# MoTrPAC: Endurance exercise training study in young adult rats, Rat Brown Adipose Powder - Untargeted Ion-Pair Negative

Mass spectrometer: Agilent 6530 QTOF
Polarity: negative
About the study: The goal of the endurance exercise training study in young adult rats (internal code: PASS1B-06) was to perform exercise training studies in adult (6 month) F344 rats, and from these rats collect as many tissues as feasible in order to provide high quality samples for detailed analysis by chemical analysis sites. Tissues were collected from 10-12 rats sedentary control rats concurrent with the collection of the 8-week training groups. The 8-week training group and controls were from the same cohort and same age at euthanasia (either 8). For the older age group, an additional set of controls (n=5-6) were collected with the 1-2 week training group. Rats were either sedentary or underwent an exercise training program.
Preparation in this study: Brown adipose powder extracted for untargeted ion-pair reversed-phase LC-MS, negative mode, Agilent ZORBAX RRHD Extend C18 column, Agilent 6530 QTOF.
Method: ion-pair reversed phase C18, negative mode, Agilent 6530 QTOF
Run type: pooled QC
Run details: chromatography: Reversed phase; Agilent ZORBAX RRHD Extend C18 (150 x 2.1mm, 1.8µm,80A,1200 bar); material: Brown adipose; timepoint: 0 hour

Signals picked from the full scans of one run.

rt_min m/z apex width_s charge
9.24 176.936 7.7e3 6 -
9.24 1054.674 7.5e3 4 -
9.24 959.645 7.3e3 5 2
9.24 1160.192 7.1e3 5 1
9.24 192.018 6.5e3 6 -
9.24 1036.162 6.4e3 4 1
9.24 311.977 6.1e3 7 -
9.24 1092.120 5.6e3 7 1
9.24 949.157 5.6e3 5 -
9.24 1171.183 5.5e3 5 -
9.24 881.084 5.3e3 7 -
9.24 854.128 4.3e3 5 2
9.24 670.049 4.0e3 7 1
9.24 970.638 4.0e3 5 -
9.24 768.128 3.6e3 8 1
9.24 923.101 3.5e3 5 -
9.24 1076.656 2.8e3 5 -
9.24 1192.663 2.5e3 6 -
9.24 519.042 2.4e3 6 -
9.24 198.918 2.3e3 7 -
9.24 730.081 2.0e3 8 -
9.26 557.092 5.5e3 10 1
9.26 403.054 5.0e3 7 -
9.26 523.012 4.4e3 7 -
9.26 1181.672 4.2e3 5 2
9.26 120.981 3.3e3 5 -
9.26 1114.106 2.9e3 7 1
9.26 1058.148 2.7e3 5 1
9.26 718.149 2.4e3 6 -
9.26 181.948 2.3e3 9 -
9.26 506.043 2.1e3 8 -
9.26 459.014 2.1e3 6 -
9.28 676.064 6.6e3 8 1
9.28 1120.118 4.4e3 8 1
9.28 909.082 3.0e3 8 -
9.28 903.066 2.6e3 7 -
9.29 163.937 3.4e3 11 -
9.29 295.006 3.3e3 9 -
9.29 528.024 2.8e3 10 -
9.29 1142.101 2.2e3 5 -
9.29 668.113 2.1e3 6 -
9.29 232.011 1.9e3 8 -
9.31 646.031 9.1e3 5 1
9.31 824.177 8.7e3 5 -
9.31 1035.212 8.1e3 4 -
9.31 396.022 6.4e3 5 -
9.31 1057.192 5.3e3 6 -
9.31 857.066 3.6e3 5 1
9.31 607.060 3.4e3 4 -
9.31 189.031 2.5e3 6 -
9.31 902.186 2.3e3 8 1
9.31 381.007 2.1e3 5 -
9.31 879.051 2.0e3 3 -
9.33 846.158 7.1e3 4 1
9.33 635.122 3.8e3 5 -
9.33 668.013 3.7e3 4 -
9.33 1140.177 3.3e3 5 1
9.33 420.022 3.3e3 4 -
9.33 322.046 2.1e3 5 -
9.33 764.144 1.9e3 6 1
9.34 698.118 7.1e3 5 1
9.34 815.106 6.5e3 5 1
9.34 837.087 4.3e3 6 -
9.34 904.123 2.2e3 7 1
9.34 1049.138 2.2e3 4 -
9.34 436.993 2.2e3 5 -
9.36 744.107 7.8e3 10 1
9.36 622.069 5.7e3 6 1
9.36 458.103 4.0e3 7 1
9.36 689.048 3.6e3 3 -
9.36 626.052 3.6e3 6 -
9.36 385.091 3.0e3 9 -
9.36 497.021 2.2e3 5 -
9.36 842.169 2.0e3 9 -
9.38 587.030 7.9e3 6 1
9.38 133.014 6.5e3 6 -
9.38 809.101 5.1e3 6 1
9.38 911.132 3.0e3 6 1
9.38 422.037 2.7e3 5 -
9.38 767.144 2.3e3 7 -
9.39 839.093 7.9e3 7 1
9.39 1194.111 6.7e3 5 1
9.39 289.019 4.7e3 5 -
9.39 861.076 3.3e3 6 -
9.39 423.038 2.7e3 6 -
9.39 869.124 2.2e3 5 1
9.41 713.034 9.7e3 7 1
9.41 707.015 4.1e3 7 -
9.41 704.044 2.7e3 7 -
9.41 785.100 2.6e3 4 -
9.41 710.059 1.9e3 7 -
9.43 691.051 6.6e3 7 -
9.43 706.001 3.3e3 7 -
9.43 720.116 3.2e3 12 1
9.43 798.013 2.9e3 7 -
9.44 535.036 3.6e3 7 -
9.44 853.090 3.3e3 5 -
9.44 692.076 3.2e3 6 -
9.44 748.121 2.4e3 7 1
9.44 923.115 2.2e3 6 1
9.46 706.091 9.2e3 7 1
9.46 1015.098 6.2e3 5 1
9.46 728.073 4.8e3 7 1
9.46 224.023 4.8e3 6 -
9.46 769.142 3.8e3 7 1
9.46 1037.077 3.3e3 5 -
9.46 421.023 2.7e3 6 -
9.48 408.016 8.1e3 6 -
9.48 316.035 4.7e3 7 -
9.48 752.074 4.7e3 7 1
9.48 548.087 4.2e3 6 1
9.48 773.074 3.9e3 4 -
9.48 843.105 3.4e3 8 1
9.48 1093.133 2.8e3 5 1
9.48 259.014 2.4e3 5 -
9.48 453.076 2.3e3 6 -
9.48 1117.130 2.3e3 5 1
9.48 614.131 2.2e3 5 -
9.49 782.144 7.4e3 8 1
9.49 503.059 4.6e3 7 -
9.49 174.041 4.2e3 6 -
9.49 393.039 2.9e3 6 -
9.49 454.079 2.1e3 7 -
9.51 698.121 3.7e3 6 1
9.51 736.100 2.4e3 6 -
9.51 434.037 2.2e3 5 1
9.53 370.038 3.9e3 6 -
9.53 254.991 2.7e3 5 -
9.53 633.123 2.2e3 16 -
9.53 645.095 2.1e3 12 -
9.54 668.114 9.9e3 7 1
9.54 146.966 9.2e3 14 -
9.54 324.051 3.8e3 6 -
9.56 957.162 3.4e3 6 1
9.56 124.984 3.0e3 7 -
9.56 504.998 2.6e3 6 -
9.56 768.067 2.2e3 8 -
9.58 467.092 8.0e3 6 -
9.58 468.095 8.0e3 5 1
9.58 746.088 7.5e3 6 1
9.58 275.001 3.2e3 4 -
9.58 489.036 2.2e3 5 -
9.58 693.107 2.2e3 6 -
9.59 728.134 6.7e3 7 1
9.59 600.087 6.4e3 5 1
9.59 766.061 3.0e3 5 -
9.61 666.142 5.9e3 7 1
9.61 402.012 3.5e3 7 -
9.61 632.101 3.5e3 5 -
9.61 326.194 1.9e3 22 -
9.63 453.005 6.8e3 6 -
9.63 536.210 2.6e3 5 -
9.63 749.189 2.4e3 5 -
9.64 324.979 6.9e3 4 -
9.64 889.079 5.3e3 5 1
9.64 432.148 3.7e3 5 -
9.64 897.163 3.2e3 12 1
9.64 606.999 2.2e3 4 -
9.64 736.149 2.2e3 3 -
9.64 982.101 2.0e3 5 -
9.64 409.957 1.9e3 4 -
9.66 607.059 1.0e4 6 1
9.66 643.042 7.2e3 6 1
9.66 862.070 6.1e3 5 1
9.66 588.088 5.8e3 5 -
9.66 1144.147 5.4e3 4 1
9.66 1117.136 3.3e3 5 -
9.66 884.053 2.9e3 4 -
9.66 870.128 2.8e3 5 1
9.66 814.185 2.4e3 6 -
9.66 692.037 2.3e3 6 -
9.66 883.154 2.0e3 9 -
9.66 670.054 1.9e3 5 -
9.68 718.090 9.8e3 6 1
9.68 580.047 5.4e3 6 -
9.68 590.090 3.1e3 8 1
9.68 574.060 2.8e3 12 1
9.68 1166.127 2.6e3 5 -
9.68 382.100 2.4e3 5 -
9.68 1171.156 2.1e3 5 -
9.69 1001.089 6.2e3 5 1
9.69 1028.098 4.9e3 5 -
9.69 746.022 3.4e3 4 -
9.69 1139.128 3.3e3 6 -
9.69 1023.073 3.3e3 5 -
9.69 687.051 3.0e3 8 1
9.69 720.106 2.5e3 9 1
9.69 1009.147 2.1e3 4 -
9.71 885.042 9.4e3 5 1
9.71 526.995 6.7e3 5 1
9.71 682.128 5.2e3 12 1
9.71 322.001 5.1e3 5 -
9.71 908.125 4.2e3 5 -
9.71 907.024 4.0e3 5 1
9.71 464.000 3.4e3 5 -
9.71 548.979 3.0e3 4 -
9.71 902.106 2.6e3 7 -
9.71 1121.120 1.9e3 4 -
9.71 1161.109 1.9e3 6 1
9.73 846.020 6.7e3 6 -
